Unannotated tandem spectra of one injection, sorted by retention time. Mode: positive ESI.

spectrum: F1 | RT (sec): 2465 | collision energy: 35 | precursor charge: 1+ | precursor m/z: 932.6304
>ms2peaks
313.310, 22
335.306, 21
573.425, 37
591.239, 100
735.313, 8

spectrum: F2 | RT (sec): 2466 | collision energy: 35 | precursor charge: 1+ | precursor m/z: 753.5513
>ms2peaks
313.259, 22
335.171, 10
387.323, 14
391.319, 6
405.227, 8
419.128, 12
423.468, 12
457.252, 15
496.429, 6
507.782, 7
512.803, 7
529.513, 8
559.351, 8
580.409, 6
594.127, 6
631.535, 6
637.650, 14
658.450, 6
675.197, 51
678.034, 14
681.632, 6
689.453, 7
693.526, 7
695.631, 6
699.086, 11
717.210, 42
734.749, 17
735.364, 100

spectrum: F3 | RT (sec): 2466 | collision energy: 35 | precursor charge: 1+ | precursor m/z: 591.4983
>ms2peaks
261.276, 22
313.367, 65
317.326, 16
335.205, 51
573.337, 100

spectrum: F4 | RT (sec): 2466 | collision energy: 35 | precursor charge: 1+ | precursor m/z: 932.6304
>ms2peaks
313.192, 16
335.178, 11
500.072, 5
573.393, 10
591.243, 37
592.269, 5
653.410, 100
655.315, 32
656.686, 8
681.404, 14
683.408, 45
752.792, 5
770.003, 4
771.481, 8
843.598, 4
846.984, 5
912.148, 10
914.213, 4
915.584, 9

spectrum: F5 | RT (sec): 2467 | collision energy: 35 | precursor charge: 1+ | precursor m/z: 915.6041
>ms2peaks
360.257, 11
371.241, 6
425.174, 20
541.203, 40
583.330, 10
609.511, 12
610.395, 48
659.681, 17
664.821, 31
691.568, 12
714.616, 35
722.278, 19
743.389, 45
786.514, 10
810.523, 14
852.241, 25
871.682, 7
879.784, 33
894.200, 15
896.772, 100
897.729, 11

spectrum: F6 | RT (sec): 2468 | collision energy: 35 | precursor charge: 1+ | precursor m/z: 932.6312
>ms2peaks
313.250, 22
335.343, 20
573.361, 40
591.271, 100
735.467, 7

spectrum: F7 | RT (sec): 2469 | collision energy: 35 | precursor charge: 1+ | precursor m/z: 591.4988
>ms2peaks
261.248, 25
313.311, 61
317.343, 16
335.253, 54
573.414, 100

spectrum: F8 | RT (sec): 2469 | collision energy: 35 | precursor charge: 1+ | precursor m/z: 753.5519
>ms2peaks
211.214, 11
313.374, 31
317.113, 18
335.271, 14
387.238, 28
405.368, 33
443.531, 10
451.171, 14
461.332, 37
497.575, 10
531.630, 13
544.757, 17
553.539, 10
567.324, 32
572.978, 17
581.387, 21
590.695, 14
591.589, 23
615.452, 10
643.396, 24
650.369, 20
668.334, 10
675.331, 93
689.280, 12
699.436, 51
717.311, 35
734.968, 100
735.695, 96

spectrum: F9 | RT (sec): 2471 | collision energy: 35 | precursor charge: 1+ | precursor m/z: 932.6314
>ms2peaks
313.360, 22
335.316, 17
573.510, 35
591.233, 100
735.304, 7

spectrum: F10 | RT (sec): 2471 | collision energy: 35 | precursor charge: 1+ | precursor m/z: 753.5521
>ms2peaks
387.065, 5
394.069, 6
396.408, 4
414.497, 5
443.520, 5
479.216, 8
497.178, 5
545.585, 4
566.382, 4
591.353, 5
615.721, 4
617.461, 11
646.427, 4
658.424, 4
674.845, 6
675.499, 12
681.230, 4
687.565, 5
699.508, 7
709.483, 5
721.167, 8
735.180, 100
744.976, 6

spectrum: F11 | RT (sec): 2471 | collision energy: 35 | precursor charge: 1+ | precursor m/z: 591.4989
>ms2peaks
243.230, 6
261.245, 23
313.303, 63
317.234, 18
335.230, 48
573.364, 100

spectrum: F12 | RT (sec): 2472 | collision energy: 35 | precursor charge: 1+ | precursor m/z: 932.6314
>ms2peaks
313.164, 41
335.279, 25
405.077, 8
467.379, 5
491.064, 4
519.470, 10
521.245, 9
573.277, 48
574.527, 9
591.107, 100
592.190, 22
653.314, 100
654.182, 35
655.546, 25
656.665, 4
676.729, 4
681.338, 33
683.543, 68
684.751, 19
735.283, 8
752.117, 7
771.676, 11
772.656, 5
825.315, 5
913.625, 6
915.462, 5

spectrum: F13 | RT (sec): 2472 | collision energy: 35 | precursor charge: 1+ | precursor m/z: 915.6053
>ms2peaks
313.363, 20
415.237, 25
521.662, 8
547.875, 6
573.136, 29
608.404, 11
609.228, 62
655.130, 20
673.184, 18
723.533, 14
753.685, 32
754.632, 29
759.660, 21
768.291, 45
795.361, 48
824.747, 6
836.551, 39
852.355, 62
855.221, 9
882.919, 61
894.967, 100
896.473, 21
897.266, 71

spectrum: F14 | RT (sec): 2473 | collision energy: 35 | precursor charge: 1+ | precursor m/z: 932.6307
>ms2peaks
313.283, 25
335.294, 23
573.454, 44
590.669, 12
591.291, 100
735.324, 9

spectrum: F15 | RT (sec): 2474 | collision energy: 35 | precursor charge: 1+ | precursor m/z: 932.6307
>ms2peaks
313.257, 14
347.177, 6
494.558, 6
573.441, 18
574.590, 5
591.312, 48
592.183, 9
653.434, 100
654.390, 15
681.479, 14
682.277, 5
683.500, 30
751.601, 4
771.604, 13
799.285, 4

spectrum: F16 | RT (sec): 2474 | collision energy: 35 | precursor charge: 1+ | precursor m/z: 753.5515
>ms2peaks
250.097, 6
313.244, 5
405.149, 5
455.308, 8
461.093, 6
476.145, 6
479.060, 11
485.404, 6
497.060, 5
573.469, 4
576.135, 7
589.277, 6
591.365, 30
607.717, 6
675.577, 24
692.665, 6
699.370, 8
704.857, 6
707.584, 5
717.096, 16
730.553, 5
731.468, 5
735.316, 100

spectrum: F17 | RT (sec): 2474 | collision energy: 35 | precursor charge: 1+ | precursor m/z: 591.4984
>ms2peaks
261.244, 23
313.328, 61
317.356, 16
335.296, 50
573.407, 100

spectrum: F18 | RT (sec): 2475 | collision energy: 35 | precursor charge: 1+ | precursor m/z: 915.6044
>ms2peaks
437.274, 79
459.497, 39
609.568, 100
610.704, 43
623.610, 28
638.242, 48
639.133, 15
662.000, 79
673.340, 39
686.598, 75
725.938, 48
729.716, 49
735.434, 36
756.784, 18
758.702, 19
759.701, 28
851.175, 63
868.321, 75
869.013, 38
879.509, 82
897.761, 23
898.575, 23

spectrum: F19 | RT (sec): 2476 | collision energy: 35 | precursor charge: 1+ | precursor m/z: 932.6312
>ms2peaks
313.314, 27
335.236, 26
573.395, 47
590.766, 18
591.376, 100
735.310, 8

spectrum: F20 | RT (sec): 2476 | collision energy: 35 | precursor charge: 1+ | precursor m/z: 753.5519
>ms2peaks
335.375, 9
367.453, 5
369.350, 13
377.671, 4
419.421, 4
473.906, 6
497.338, 22
500.044, 4
511.137, 5
529.454, 5
534.951, 5
580.755, 6
591.084, 18
616.768, 5
633.211, 16
637.251, 5
641.602, 4
655.200, 17
657.426, 11
675.210, 9
689.898, 10
699.344, 10
704.280, 5
717.552, 28
721.283, 6
733.352, 10
735.262, 100
736.265, 6

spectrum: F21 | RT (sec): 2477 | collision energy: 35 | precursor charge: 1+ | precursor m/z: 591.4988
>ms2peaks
243.228, 6
261.235, 25
313.295, 66
317.346, 15
335.239, 52
573.381, 100

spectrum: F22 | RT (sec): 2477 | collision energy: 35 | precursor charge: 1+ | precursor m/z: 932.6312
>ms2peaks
335.415, 11
405.020, 6
491.344, 5
573.360, 12
591.440, 17
592.571, 6
653.402, 100
654.510, 14
655.379, 24
681.420, 11
683.383, 26
710.929, 5
711.943, 4
771.573, 11
896.393, 5
897.061, 7
915.604, 5

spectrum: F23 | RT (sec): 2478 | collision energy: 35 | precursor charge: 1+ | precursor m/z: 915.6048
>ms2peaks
335.059, 58
437.304, 17
447.319, 69
496.446, 61
545.297, 23
548.361, 16
566.720, 97
585.398, 21
587.146, 20
609.281, 46
610.262, 100
689.359, 57
697.117, 36
731.664, 79
781.180, 36
817.562, 61
841.562, 59
867.939, 93
878.500, 77

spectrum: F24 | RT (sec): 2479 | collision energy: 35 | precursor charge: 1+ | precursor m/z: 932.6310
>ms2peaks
285.298, 7
313.368, 9
335.376, 8
491.383, 9
521.459, 7
573.334, 5
591.204, 55
592.269, 5
621.764, 4
653.394, 100
654.449, 6
655.283, 48
681.604, 14
683.446, 65
684.457, 13
715.174, 6
771.031, 4
771.633, 12
772.611, 6
838.175, 4
865.352, 5
888.877, 5
897.130, 5

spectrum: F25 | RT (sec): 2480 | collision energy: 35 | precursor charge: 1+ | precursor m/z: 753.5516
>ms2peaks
321.316, 8
333.039, 9
335.372, 7
336.894, 7
345.352, 7
359.699, 14
368.722, 7
383.137, 7
405.216, 23
409.435, 9
423.392, 8
434.359, 11
441.217, 8
467.479, 9
479.497, 24
566.802, 7
619.724, 7
633.563, 27
654.996, 11
657.380, 19
675.270, 32
699.534, 28
703.243, 13
712.594, 11
717.490, 10
734.533, 20
735.304, 100
744.448, 14

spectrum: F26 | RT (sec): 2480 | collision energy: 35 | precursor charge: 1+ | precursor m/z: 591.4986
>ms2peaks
261.191, 24
313.280, 75
317.257, 17
335.215, 56
573.346, 100

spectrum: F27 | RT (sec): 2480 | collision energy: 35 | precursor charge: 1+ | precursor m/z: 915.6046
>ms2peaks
339.231, 40
351.412, 42
455.157, 13
496.515, 42
503.534, 56
504.332, 32
579.192, 20
608.121, 67
609.591, 42
622.648, 55
635.365, 20
659.347, 22
729.508, 30
783.388, 60
845.458, 56
847.870, 10
849.665, 43
853.299, 32
856.546, 28
896.687, 100

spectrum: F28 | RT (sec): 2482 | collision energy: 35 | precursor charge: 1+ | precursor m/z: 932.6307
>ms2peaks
313.369, 20
335.293, 20
573.470, 32
591.222, 100
735.297, 6

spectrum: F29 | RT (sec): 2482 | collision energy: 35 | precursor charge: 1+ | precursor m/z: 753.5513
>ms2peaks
313.249, 20
330.834, 11
335.188, 11
387.418, 10
405.131, 10
408.315, 9
423.372, 8
437.401, 11
456.236, 7
483.271, 17
493.688, 20
573.820, 7
580.830, 8
583.386, 10
590.839, 15
591.619, 8
629.209, 9
631.897, 8
633.288, 7
655.604, 22
675.420, 18
687.749, 11
693.758, 10
699.240, 14
717.500, 34
720.336, 7
734.711, 11
735.374, 100

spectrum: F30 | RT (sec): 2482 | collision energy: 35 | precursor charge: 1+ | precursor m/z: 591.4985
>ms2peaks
261.303, 23
313.329, 69
317.263, 16
335.243, 55
573.408, 100

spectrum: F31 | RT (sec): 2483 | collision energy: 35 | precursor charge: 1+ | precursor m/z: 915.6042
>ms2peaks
431.395, 65
487.326, 38
589.443, 74
605.638, 14
607.401, 42
609.122, 78
610.775, 28
651.595, 9
662.124, 16
744.573, 24
785.237, 28
815.506, 42
847.245, 100
858.420, 22
861.380, 12
869.146, 45
891.879, 34
895.372, 55
896.483, 19
897.443, 99

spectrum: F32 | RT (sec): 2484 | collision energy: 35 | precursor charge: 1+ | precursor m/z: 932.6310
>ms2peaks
313.251, 28
335.249, 24
573.451, 51
589.399, 5
590.744, 25
591.378, 100
735.306, 11

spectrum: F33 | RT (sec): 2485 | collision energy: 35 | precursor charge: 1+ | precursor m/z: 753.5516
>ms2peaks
286.686, 6
313.264, 12
349.714, 11
369.132, 11
405.049, 6
421.230, 11
443.214, 6
457.299, 8
461.219, 15
479.251, 22
497.265, 7
537.459, 6
573.143, 6
591.203, 42
592.612, 7
601.946, 8
645.456, 8
654.254, 18
655.975, 6
657.264, 10
675.234, 24
693.938, 12
694.887, 16
697.415, 10
699.165, 31
709.397, 6
717.421, 41
735.270, 100

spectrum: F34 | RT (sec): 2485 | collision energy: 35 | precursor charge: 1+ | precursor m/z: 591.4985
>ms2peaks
261.234, 22
313.341, 63
317.372, 17
335.284, 54
573.373, 100

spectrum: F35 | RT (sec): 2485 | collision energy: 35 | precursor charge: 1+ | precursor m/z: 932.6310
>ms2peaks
335.230, 11
405.295, 5
491.141, 5
521.336, 4
573.390, 10
591.203, 51
592.102, 4
653.478, 100
654.434, 24
655.441, 7
681.542, 13
683.288, 25
683.987, 7
690.509, 6
716.029, 4
771.659, 4
896.935, 5

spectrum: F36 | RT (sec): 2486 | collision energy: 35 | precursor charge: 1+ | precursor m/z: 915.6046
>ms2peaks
335.358, 38
364.016, 85
432.843, 61
469.097, 23
581.422, 69
607.498, 95
608.414, 40
610.611, 44
632.307, 29
667.303, 85
754.116, 59
794.266, 36
856.315, 82
869.150, 100
870.535, 93
883.216, 27
897.845, 37

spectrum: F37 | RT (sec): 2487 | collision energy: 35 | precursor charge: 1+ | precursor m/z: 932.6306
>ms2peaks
313.317, 23
335.225, 21
573.501, 40
591.247, 100
735.403, 7

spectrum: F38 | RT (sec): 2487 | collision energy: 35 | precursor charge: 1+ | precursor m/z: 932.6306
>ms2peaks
293.025, 4
313.229, 30
335.403, 8
404.839, 4
521.320, 4
522.433, 5
573.446, 25
574.389, 7
587.230, 4
591.282, 80
592.651, 10
637.049, 5
653.373, 100
654.541, 10
655.412, 22
681.456, 14
683.151, 61
684.418, 6
688.435, 4
768.454, 8
771.422, 16
772.177, 9
914.595, 5
915.437, 13

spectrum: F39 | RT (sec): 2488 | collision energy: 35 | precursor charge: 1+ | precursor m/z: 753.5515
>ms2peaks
217.135, 5
333.293, 10
363.227, 5
443.263, 12
492.979, 8
525.435, 10
545.380, 8
563.300, 6
573.382, 8
579.569, 9
591.395, 10
607.739, 6
615.374, 7
633.506, 25
637.350, 5
639.945, 5
641.559, 6
642.299, 6
655.733, 5
657.536, 15
664.806, 7
675.373, 52
685.923, 14
711.987, 5
717.325, 24
721.600, 6
730.217, 22
735.412, 100

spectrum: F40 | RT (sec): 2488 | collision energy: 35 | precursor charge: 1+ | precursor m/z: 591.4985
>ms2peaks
261.272, 22
313.339, 62
317.327, 17
335.285, 62
573.437, 100

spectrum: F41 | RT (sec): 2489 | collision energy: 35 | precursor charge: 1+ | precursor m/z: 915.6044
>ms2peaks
565.241, 8
591.473, 29
610.484, 38
637.023, 12
655.358, 23
673.589, 39
689.112, 32
723.727, 24
784.408, 29
785.888, 10
872.053, 8
879.542, 34
895.528, 17
896.767, 30
900.089, 100

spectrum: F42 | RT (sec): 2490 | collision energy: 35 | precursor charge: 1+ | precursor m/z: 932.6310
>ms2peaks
313.306, 23
335.271, 19
573.414, 37
591.191, 100
735.295, 7

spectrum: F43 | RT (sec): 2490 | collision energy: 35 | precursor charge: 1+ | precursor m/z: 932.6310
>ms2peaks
313.271, 8
335.222, 6
491.512, 7
521.262, 4
540.128, 5
573.290, 18
584.085, 6
591.276, 100
592.465, 11
653.475, 100
654.462, 21
655.421, 31
681.613, 15
683.413, 40
684.497, 10
721.365, 8
771.571, 12
772.800, 6
915.371, 4

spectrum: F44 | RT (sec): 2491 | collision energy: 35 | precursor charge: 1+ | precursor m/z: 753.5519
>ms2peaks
313.376, 12
369.349, 5
375.241, 8
387.448, 6
417.215, 6
477.427, 7
479.318, 33
492.465, 8
540.063, 9
587.452, 7
591.470, 23
613.960, 5
615.314, 5
622.257, 13
638.934, 13
655.580, 8
657.544, 6
658.718, 6
673.063, 9
675.461, 13
693.088, 6
699.315, 18
700.269, 5
707.055, 5
709.515, 11
717.290, 18
735.349, 100
744.055, 7

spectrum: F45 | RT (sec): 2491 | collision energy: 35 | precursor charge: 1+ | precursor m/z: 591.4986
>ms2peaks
243.304, 7
261.242, 25
313.341, 70
317.247, 19
335.310, 55
573.353, 100

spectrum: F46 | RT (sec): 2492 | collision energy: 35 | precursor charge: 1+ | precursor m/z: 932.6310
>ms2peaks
313.292, 23
335.323, 22
573.452, 43
591.269, 100
735.398, 5

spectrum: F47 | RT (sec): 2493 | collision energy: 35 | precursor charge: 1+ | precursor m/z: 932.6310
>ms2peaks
335.124, 10
401.350, 5
435.135, 5
437.218, 8
491.287, 7
573.445, 17
590.462, 18
591.305, 84
592.330, 9
653.281, 100
654.096, 14
655.658, 13
656.666, 5
681.792, 7
683.522, 42
699.281, 4
722.609, 7
735.514, 7
771.812, 8
915.482, 5

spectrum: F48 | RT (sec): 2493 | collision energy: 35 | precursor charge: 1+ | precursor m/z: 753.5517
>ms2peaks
313.360, 18
348.367, 12
351.280, 13
387.409, 8
461.437, 24
479.671, 15
497.408, 13
546.996, 14
588.809, 29
603.658, 9
605.467, 11
617.428, 10
621.207, 12
632.807, 9
633.660, 15
667.039, 22
675.333, 27
681.076, 9
689.516, 8
699.378, 37
708.704, 12
717.812, 8
720.908, 10
730.306, 11
733.573, 8
734.806, 49
735.506, 100
743.234, 12

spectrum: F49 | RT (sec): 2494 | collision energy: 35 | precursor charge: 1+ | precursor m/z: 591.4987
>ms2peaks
243.307, 7
261.240, 27
313.249, 66
317.223, 16
335.268, 55
573.383, 100

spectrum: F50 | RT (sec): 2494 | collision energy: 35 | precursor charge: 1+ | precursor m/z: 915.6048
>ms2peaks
314.004, 49
500.399, 15
537.582, 32
548.724, 46
565.569, 56
608.799, 71
610.237, 100
674.108, 44
679.288, 14
689.515, 80
697.449, 54
726.981, 62
815.497, 24
828.592, 18
852.298, 20
861.557, 56
868.421, 68
877.457, 64
878.735, 59
884.076, 81
897.354, 82

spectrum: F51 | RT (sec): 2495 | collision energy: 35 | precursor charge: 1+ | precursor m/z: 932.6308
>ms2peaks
313.294, 25
335.349, 21
573.410, 41
590.700, 12
591.361, 100
735.296, 7

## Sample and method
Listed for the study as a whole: Physcomitrium patens, blank sample
MS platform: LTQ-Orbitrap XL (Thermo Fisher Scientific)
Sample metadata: organism: Physcomitrium patens; treatment: 18O treatment; strain: Gransden; tissue: gametophore
Dataset: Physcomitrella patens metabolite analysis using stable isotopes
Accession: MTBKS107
